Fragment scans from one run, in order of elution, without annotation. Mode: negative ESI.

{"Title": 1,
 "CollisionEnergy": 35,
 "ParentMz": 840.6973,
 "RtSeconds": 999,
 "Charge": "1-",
 "ms2": [[86.0762, 7959], [133.0372, 9531], [238.8252, 7617], [273.3300, 7573], [313.8487, 8042], [348.7065, 8013], [543.0146, 10000], [612.7987, 9653], [710.2117, 9375]]}

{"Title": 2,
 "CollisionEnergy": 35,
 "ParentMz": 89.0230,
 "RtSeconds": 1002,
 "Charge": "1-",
 "ms2": [[59.0125, 263], [71.0126, 443], [73.0101, 234], [89.0230, 10000]]}

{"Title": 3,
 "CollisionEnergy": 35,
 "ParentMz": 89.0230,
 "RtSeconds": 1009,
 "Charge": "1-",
 "ms2": [[59.0124, 1838], [59.9657, 621], [72.9918, 726], [74.9893, 10000], [75.9606, 1087]]}

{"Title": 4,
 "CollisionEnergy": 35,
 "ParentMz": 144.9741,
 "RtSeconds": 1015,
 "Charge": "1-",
 "ms2": [[56.9944, 10000], [60.9917, 1506], [99.0413, 540], [100.9842, 1969]]}

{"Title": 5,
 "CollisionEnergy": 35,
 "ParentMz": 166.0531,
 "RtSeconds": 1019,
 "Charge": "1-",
 "ms2": [[56.9944, 445], [60.9917, 1247], [68.9944, 2559], [79.9559, 3599], [80.9638, 284], [122.0314, 182], [122.9662, 5151], [140.9768, 2493], [166.0531, 10000]]}

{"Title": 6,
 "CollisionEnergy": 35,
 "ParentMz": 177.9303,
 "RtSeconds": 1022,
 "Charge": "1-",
 "ms2": [[60.9915, 4331], [66.5042, 4517], [70.3308, 4148], [72.2948, 4124], [91.2415, 10000], [94.9917, 8672]]}

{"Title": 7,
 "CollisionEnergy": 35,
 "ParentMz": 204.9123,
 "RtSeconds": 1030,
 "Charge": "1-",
 "ms2": [[56.9944, 7144], [59.9839, 1600], [72.9684, 742], [99.0412, 343], [114.9635, 1986], [120.9708, 245], [204.9125, 10000]]}

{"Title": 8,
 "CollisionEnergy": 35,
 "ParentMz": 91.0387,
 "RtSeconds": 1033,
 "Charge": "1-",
 "ms2": [[59.0124, 2194], [74.9894, 10000], [75.9609, 735], [86.9265, 578]]}

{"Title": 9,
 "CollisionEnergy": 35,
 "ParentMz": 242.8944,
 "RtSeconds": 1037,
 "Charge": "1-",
 "ms2": [[60.9245, 832], [60.9917, 10000], [68.0921, 885], [72.9835, 790], [154.9145, 5479], [172.9252, 1964], [228.9054, 897]]}

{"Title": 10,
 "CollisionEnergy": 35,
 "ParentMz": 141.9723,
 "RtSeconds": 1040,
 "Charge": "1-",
 "ms2": [[60.9917, 5312], [62.0738, 3220], [75.9933, 3464], [97.9824, 10000]]}

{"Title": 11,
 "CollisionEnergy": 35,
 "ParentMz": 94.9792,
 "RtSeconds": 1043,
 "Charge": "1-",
 "ms2": [[76.9686, 10000], [94.9792, 5967]]}

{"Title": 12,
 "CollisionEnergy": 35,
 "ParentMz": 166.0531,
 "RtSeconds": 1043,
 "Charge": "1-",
 "ms2": [[56.9944, 97], [60.9917, 385], [68.9943, 2100], [79.9560, 3240], [80.9637, 276], [122.0318, 151], [122.9662, 1148], [140.9769, 622], [166.0531, 10000]]}

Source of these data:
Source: Mus musculus
MS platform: Thermo Q Exactive Orbitrap
Preparation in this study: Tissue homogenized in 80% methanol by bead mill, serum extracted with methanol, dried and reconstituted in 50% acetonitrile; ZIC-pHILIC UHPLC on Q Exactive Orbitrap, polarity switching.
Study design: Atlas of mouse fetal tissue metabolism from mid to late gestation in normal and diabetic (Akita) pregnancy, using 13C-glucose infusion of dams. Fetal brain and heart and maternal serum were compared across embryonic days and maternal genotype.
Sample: time: embryonic day 15; material: fetal brain; treatment: 13C-glucose infusion of dam for 3 hours; genotype: wild type dam; health: normal pregnancy (euglycemic)
Study: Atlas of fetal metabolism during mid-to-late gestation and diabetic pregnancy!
